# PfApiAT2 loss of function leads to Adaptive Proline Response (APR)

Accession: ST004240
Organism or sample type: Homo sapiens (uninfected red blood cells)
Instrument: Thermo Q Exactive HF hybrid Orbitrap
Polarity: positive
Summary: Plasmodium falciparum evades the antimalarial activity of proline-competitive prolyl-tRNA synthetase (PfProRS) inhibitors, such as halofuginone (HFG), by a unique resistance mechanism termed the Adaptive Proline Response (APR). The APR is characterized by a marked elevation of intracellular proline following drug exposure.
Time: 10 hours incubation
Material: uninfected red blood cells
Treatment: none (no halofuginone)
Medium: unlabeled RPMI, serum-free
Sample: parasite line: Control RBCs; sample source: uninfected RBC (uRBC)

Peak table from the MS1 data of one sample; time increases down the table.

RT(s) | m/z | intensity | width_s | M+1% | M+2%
485 | 208.972 | 1.5e6 | 4 | - | -
485 | 134.117 | 8.2e5 | 5 | - | -
485 | 210.971 | 2.4e5 | 4 | - | -
486 | 116.034 | 2.3e5 | 6 | - | -
486 | 106.086 | 1.7e6 | 2 | 6 | -
486 | 155.042 | 5.2e5 | 6 | 5 | -
486 | 177.025 | 4.2e5 | 5 | - | -
486 | 158.154 | 2.5e5 | 33 | - | -
486 | 102.128 | 2.0e6 | 31 | - | -
486 | 146.165 | 8.0e5 | 2 | - | -
487 | 288.289 | 2.1e5 | 21 | - | -
487 | 83.060 | 4.3e5 | 6 | - | -
487 | 214.100 | 3.7e5 | 27 | - | -
488 | 90.055 | 5.1e5 | 3 | - | -
488 | 116.071 | 8.3e5 | 1 | - | -
488 | 270.110 | 5.1e5 | 3 | 13 | -
488 | 72.081 | 2.2e5 | 3 | - | -
488 | 118.086 | 7.7e5 | 17 | - | -
489 | 254.136 | 2.8e5 | 3 | 12 | -
489 | 118.123 | 3.5e5 | 7 | - | -
489 | 76.076 | 6.6e5 | 2 | - | -
489 | 123.081 | 4.1e5 | 15 | - | -
489 | 216.096 | 2.2e5 | 28 | - | -
489 | 146.165 | 8.8e5 | 6 | - | -
489 | 233.157 | 6.6e5 | 4 | - | -
489 | 186.230 | 4.5e5 | 37 | - | -
489 | 224.986 | 4.1e5 | 6 | - | -
489 | 186.228 | 4.0e5 | 27 | - | -
490 | 144.982 | 1.3e6 | 7 | 6 | 46
490 | 316.072 | 1.0e6 | 3 | 10 | 9
490 | 407.012 | 2.5e5 | 4 | - | -
490 | 278.116 | 2.3e5 | 4 | - | -
490 | 391.039 | 8.3e5 | 4 | 10 | -
491 | 230.113 | 1.1e6 | 3 | - | -
491 | 101.071 | 6.3e5 | 5 | - | -
491 | 559.090 | 6.0e5 | 4 | 20 | 17
491 | 89.060 | 2.4e5 | 35 | - | -
491 | 711.166 | 2.4e5 | 3 | - | -
491 | 84.044 | 9.0e5 | 4 | 5 | -
491 | 152.032 | 7.6e5 | 4 | 7 | -
491 | 214.080 | 3.6e5 | 25 | - | -
491 | 252.095 | 3.0e5 | 3 | - | -
491 | 191.040 | 2.3e6 | 4 | - | -
491 | 144.982 | 1.3e6 | 10 | - | -
491 | 268.069 | 1.1e6 | 3 | 8 | 8
491 | 375.065 | 9.0e5 | 4 | 14 | -
491 | 290.134 | 2.4e5 | 3 | - | -
491 | 148.079 | 1.4e6 | 4 | 13 | -
491 | 200.128 | 8.5e5 | 4 | 12 | -
491 | 527.142 | 5.7e5 | 3 | 21 | -
491 | 123.081 | 4.1e5 | 3 | - | -
491 | 167.022 | 2.8e5 | 2 | - | -
491 | 148.073 | 2.2e5 | 4 | - | -
492 | 151.048 | 9.9e5 | 3 | - | -
492 | 187.219 | 2.2e5 | 5 | - | -
492 | 543.116 | 8.1e5 | 3 | 20 | -
492 | 359.091 | 4.8e5 | 3 | 13 | -
492 | 125.986 | 2.4e5 | 13 | - | -
493 | 512.110 | 2.1e5 | 2 | - | -
493 | 214.080 | 3.3e5 | 3 | - | -
493 | 151.144 | 8.0e5 | 3 | 8 | -
493 | 83.060 | 3.8e5 | 3 | - | -
493 | 156.042 | 2.2e5 | 6 | - | -
494 | 134.045 | 5.6e5 | 18 | - | -
495 | 102.091 | 3.4e5 | 6 | - | -
495 | 194.154 | 2.3e5 | 33 | - | -
495 | 161.038 | 2.2e5 | 3 | - | -
495 | 154.026 | 3.2e5 | 3 | - | -
495 | 191.982 | 7.7e5 | 3 | - | -
495 | 176.008 | 2.4e6 | 3 | 6 | 5
495 | 297.079 | 7.6e5 | 2 | - | -
495 | 117.068 | 4.9e5 | 3 | - | -
495 | 434.125 | 3.9e5 | 2 | - | -
495 | 313.053 | 3.5e5 | 3 | - | -
496 | 138.052 | 1.0e6 | 4 | - | -
496 | 72.081 | 2.5e5 | 5 | - | -
497 | 225.121 | 9.9e5 | 3 | - | -
497 | 278.080 | 4.4e5 | 3 | - | -
497 | 83.060 | 4.1e5 | 2 | - | -
497 | 241.095 | 9.3e5 | 3 | - | -
497 | 214.079 | 4.0e5 | 11 | - | -
497 | 204.136 | 3.4e5 | 2 | - | -
497 | 124.082 | 3.1e5 | 4 | - | -
497 | 354.096 | 2.3e5 | 3 | - | -
497 | 185.128 | 2.3e5 | 3 | - | -
497 | 123.081 | 4.5e5 | 5 | - | -
497 | 100.076 | 3.1e5 | 5 | - | -
497 | 186.149 | 2.8e5 | 5 | - | -
497 | 191.102 | 2.8e5 | 3 | - | -
497 | 247.177 | 1.1e6 | 9 | - | -
498 | 216.096 | 2.6e5 | 4 | - | -
498 | 214.081 | 3.3e5 | 9 | - | -
498 | 165.113 | 6.5e5 | 31 | - | -
499 | 83.060 | 3.9e5 | 2 | - | -
499 | 215.089 | 3.5e5 | 73 | - | -
499 | 269.148 | 2.2e5 | 6 | - | -
500 | 148.087 | 2.2e5 | 7 | - | -
500 | 206.140 | 1.9e6 | 9 | 13 | -
500 | 123.081 | 5.0e5 | 3 | - | -
500 | 83.060 | 4.1e5 | 5 | - | -
